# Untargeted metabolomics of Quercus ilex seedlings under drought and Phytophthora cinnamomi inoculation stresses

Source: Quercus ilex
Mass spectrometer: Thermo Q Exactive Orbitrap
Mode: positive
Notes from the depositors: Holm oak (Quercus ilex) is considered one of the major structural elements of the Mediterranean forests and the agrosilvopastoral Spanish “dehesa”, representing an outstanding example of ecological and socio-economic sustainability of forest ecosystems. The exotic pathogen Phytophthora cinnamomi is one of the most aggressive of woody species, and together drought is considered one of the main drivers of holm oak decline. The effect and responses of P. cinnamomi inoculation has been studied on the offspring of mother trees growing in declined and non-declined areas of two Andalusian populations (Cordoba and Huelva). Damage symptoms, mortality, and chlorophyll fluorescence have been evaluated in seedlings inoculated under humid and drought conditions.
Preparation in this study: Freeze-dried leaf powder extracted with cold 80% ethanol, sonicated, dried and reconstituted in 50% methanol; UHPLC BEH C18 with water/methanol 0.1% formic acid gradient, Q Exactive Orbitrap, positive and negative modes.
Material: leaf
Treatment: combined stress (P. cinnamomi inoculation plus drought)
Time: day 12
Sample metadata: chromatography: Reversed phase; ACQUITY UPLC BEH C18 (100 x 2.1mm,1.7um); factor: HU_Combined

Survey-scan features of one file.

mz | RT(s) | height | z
167.0701 | 203 | 1.6e6 | 1
307.1682 | 204 | 2.8e6 | 1
539.1865 | 204 | 1.6e6 | 1
102.9700 | 204 | 1.6e6 | -
377.1413 | 205 | 3.4e6 | 1
302.1231 | 206 | 8.4e6 | 1
495.1677 | 206 | 6.4e6 | 1
136.0731 | 206 | 3.3e6 | 1
427.1205 | 206 | 1.7e6 | 1
125.0387 | 206 | 2.7e6 | -
83.0853 | 206 | 1.8e6 | -
149.0119 | 206 | 4.2e6 | -
134.9962 | 206 | 3.1e6 | -
324.1050 | 207 | 4.3e6 | 1
374.1439 | 207 | 2.5e6 | 1
593.1281 | 207 | 1.5e6 | 1
115.0752 | 207 | 1.5e6 | -
211.0572 | 207 | 1.4e6 | -
867.2118 | 208 | 5.3e6 | 1
281.0990 | 208 | 4.4e6 | 1
402.1541 | 208 | 1.8e6 | 1
347.1809 | 208 | 1.9e6 | 1
200.0915 | 208 | 1.3e6 | -
375.0377 | 209 | 1.4e6 | -
307.1677 | 209 | 2.5e6 | 1
455.0984 | 209 | 2.3e6 | 1
634.0755 | 209 | 1.9e6 | 1
121.0645 | 209 | 3.0e6 | -
385.1458 | 209 | 1.9e6 | 1
347.1305 | 209 | 1.4e6 | -
165.0543 | 209 | 7.3e6 | 1
258.1696 | 209 | 6.4e6 | 1
153.0543 | 209 | 5.6e6 | 1
273.0755 | 209 | 4.6e6 | 1
391.0105 | 209 | 1.9e6 | 1
213.1118 | 210 | 1.2e7 | 1
579.1489 | 210 | 8.1e6 | 1
72.7703 | 210 | 2.7e6 | -
288.7515 | 210 | 2.7e6 | -
293.4487 | 210 | 2.7e6 | -
455.6006 | 210 | 1.7e6 | -
151.0386 | 210 | 1.7e6 | 1
503.1906 | 210 | 1.6e6 | 1
581.1651 | 210 | 1.4e6 | 1
674.2221 | 210 | 2.9e6 | 1
119.0489 | 210 | 2.1e6 | 1
354.1175 | 210 | 1.9e6 | 1
235.0934 | 210 | 1.8e6 | 1
175.1186 | 210 | 1.5e6 | -
317.1019 | 210 | 1.3e6 | -
206.0445 | 211 | 4.1e6 | 1
629.1857 | 211 | 3.0e6 | 1
156.1016 | 211 | 2.7e6 | 1
169.1219 | 211 | 1.5e6 | -
384.1645 | 212 | 3.4e6 | 1
132.9580 | 212 | 2.3e6 | -
187.1325 | 212 | 1.5e6 | -
361.0886 | 212 | 6.3e6 | -
227.1249 | 212 | 4.5e6 | 1
179.0700 | 212 | 5.7e6 | 1
261.1305 | 212 | 1.6e6 | -
318.1544 | 212 | 1.4e6 | 1
134.9962 | 213 | 3.0e6 | -
113.0595 | 213 | 1.5e6 | -
331.1018 | 213 | 4.3e6 | 1
137.0595 | 213 | 3.1e6 | 1
211.0963 | 213 | 1.3e6 | 1
203.1275 | 214 | 1.4e6 | 1
321.0999 | 215 | 3.9e6 | 1
172.9766 | 215 | 1.5e6 | -
507.1677 | 215 | 3.1e6 | 1
163.0751 | 215 | 2.5e6 | 1
395.1443 | 216 | 3.4e6 | 1
361.1100 | 216 | 3.2e6 | 1
131.0490 | 216 | 1.5e6 | -
213.0755 | 216 | 2.5e6 | 1
548.1755 | 217 | 1.9e6 | 1
102.9700 | 218 | 1.6e6 | -
325.1253 | 218 | 1.9e6 | 1
581.1647 | 219 | 3.4e6 | 1
213.1119 | 219 | 8.0e6 | 1
563.1541 | 219 | 7.2e6 | 1
258.1697 | 219 | 2.9e6 | 1
235.0937 | 219 | 1.8e6 | 1
153.1271 | 220 | 4.1e6 | 1
135.1166 | 220 | 2.9e6 | 1
107.0853 | 220 | 1.7e6 | 1
116.9857 | 220 | 9.2e6 | -
189.0519 | 220 | 1.5e6 | -
315.0706 | 220 | 1.5e6 | -
442.1490 | 220 | 2.9e6 | 1
357.2855 | 221 | 3.7e6 | 1
167.0700 | 221 | 8.1e6 | 1
207.0625 | 221 | 2.5e6 | 1
389.1412 | 221 | 1.4e6 | 1
163.0751 | 221 | 1.4e6 | 1
134.9962 | 222 | 3.5e6 | -
116.9857 | 223 | 9.8e6 | -
209.1144 | 223 | 2.6e6 | 1
227.1249 | 223 | 2.4e6 | 1
151.1115 | 223 | 2.2e6 | 1
429.2088 | 223 | 2.2e6 | 1
133.1009 | 223 | 1.7e6 | 1
232.1904 | 223 | 1.6e6 | 1
169.1220 | 223 | 1.4e6 | 1
305.0652 | 223 | 1.9e6 | 1
267.1563 | 223 | 1.5e6 | 1
595.1438 | 223 | 3.8e6 | 1
169.0493 | 223 | 2.1e6 | 1
207.1014 | 224 | 1.7e6 | 1
165.0907 | 224 | 1.6e6 | 1
265.1431 | 224 | 1.5e6 | 1
259.1649 | 224 | 3.1e6 | 1
342.1754 | 224 | 1.7e6 | 1
347.1308 | 224 | 9.1e6 | 1
345.1539 | 224 | 2.7e6 | 1
375.1068 | 224 | 1.8e6 | 1
227.0911 | 225 | 5.9e6 | 1
243.1700 | 225 | 2.7e6 | 1
385.1462 | 225 | 2.3e6 | 1
265.1519 | 225 | 2.0e6 | 1
199.0963 | 225 | 1.1e7 | 1
167.0700 | 225 | 8.2e6 | 1
244.1540 | 225 | 5.7e6 | 1
209.0806 | 225 | 5.1e6 | 1
425.1047 | 225 | 4.9e6 | 1
420.1494 | 225 | 3.6e6 | 1
107.0489 | 225 | 2.9e6 | 1
385.1123 | 225 | 2.6e6 | 1
519.2041 | 225 | 2.4e6 | 1
883.2066 | 226 | 1.3e6 | 1
154.0860 | 226 | 2.9e6 | 1
162.0546 | 226 | 2.6e6 | -
137.0595 | 227 | 6.6e6 | 1
294.1784 | 227 | 3.3e6 | 1
272.1964 | 227 | 2.5e6 | 1
373.1826 | 227 | 1.6e6 | 1
281.1491 | 227 | 4.6e6 | 1
326.1205 | 227 | 4.5e6 | 1
267.1562 | 227 | 4.3e6 | 1
191.1426 | 227 | 2.2e6 | 1
227.1637 | 227 | 1.4e6 | 1
290.2321 | 227 | 1.4e6 | 1
304.1386 | 227 | 9.5e6 | 1
262.2009 | 227 | 3.0e6 | 1
303.1222 | 227 | 2.3e6 | -
304.1206 | 228 | 3.9e6 | 1
123.0438 | 228 | 2.0e6 | 1
507.1101 | 228 | 9.6e6 | 1
479.1727 | 228 | 8.0e6 | 1
485.1281 | 228 | 2.6e6 | 1
502.1547 | 228 | 1.8e6 | 1
421.1121 | 228 | 1.4e6 | 1
457.1908 | 229 | 1.3e6 | 1
391.1568 | 229 | 3.0e6 | 1
521.1621 | 229 | 1.3e6 | 1
345.1150 | 229 | 1.3e6 | 1
443.1517 | 230 | 2.2e6 | 1
134.9962 | 230 | 3.8e6 | -
179.0335 | 230 | 3.6e6 | 1
205.1220 | 230 | 2.5e6 | 1
227.0910 | 230 | 2.1e6 | 1
489.1934 | 231 | 3.8e6 | 1
463.1565 | 231 | 1.9e6 | -
229.1406 | 231 | 1.4e6 | 1
199.0574 | 232 | 6.4e6 | 1
167.0701 | 232 | 4.9e6 | 1
251.0886 | 232 | 4.2e6 | 1
211.0962 | 232 | 3.4e6 | 1
131.0701 | 232 | 1.4e6 | -
229.1067 | 232 | 3.9e6 | 1
271.1171 | 232 | 1.8e6 | 1
429.2088 | 232 | 1.4e6 | 1
455.1516 | 232 | 1.4e6 | 1
438.1024 | 233 | 1.9e6 | 1
107.0853 | 234 | 8.5e6 | 1
867.2118 | 234 | 6.5e6 | 1
222.0758 | 234 | 4.6e6 | 1
171.1376 | 234 | 4.4e6 | 1
406.1102 | 234 | 4.3e6 | 1
203.1275 | 234 | 1.9e6 | 1
234.2060 | 234 | 1.6e6 | 1
191.1427 | 234 | 1.4e6 | 1
225.1093 | 234 | 4.1e6 | 1
185.1170 | 234 | 4.1e6 | 1
317.1016 | 234 | 2.8e6 | 1
267.1563 | 234 | 2.7e6 | 1
493.1672 | 234 | 2.2e6 | 1
167.1064 | 234 | 2.2e6 | 1
248.1853 | 234 | 1.7e6 | 1
227.1249 | 234 | 3.1e6 | 1
187.1326 | 234 | 1.5e6 | -
129.0544 | 235 | 4.2e6 | -
505.2248 | 235 | 2.7e6 | 1
156.1017 | 235 | 1.9e6 | 1
357.1514 | 235 | 1.3e6 | -
373.1827 | 235 | 3.5e6 | 1
179.0336 | 236 | 3.7e6 | 1
227.1638 | 236 | 2.0e6 | 1
441.1360 | 236 | 2.4e6 | 1
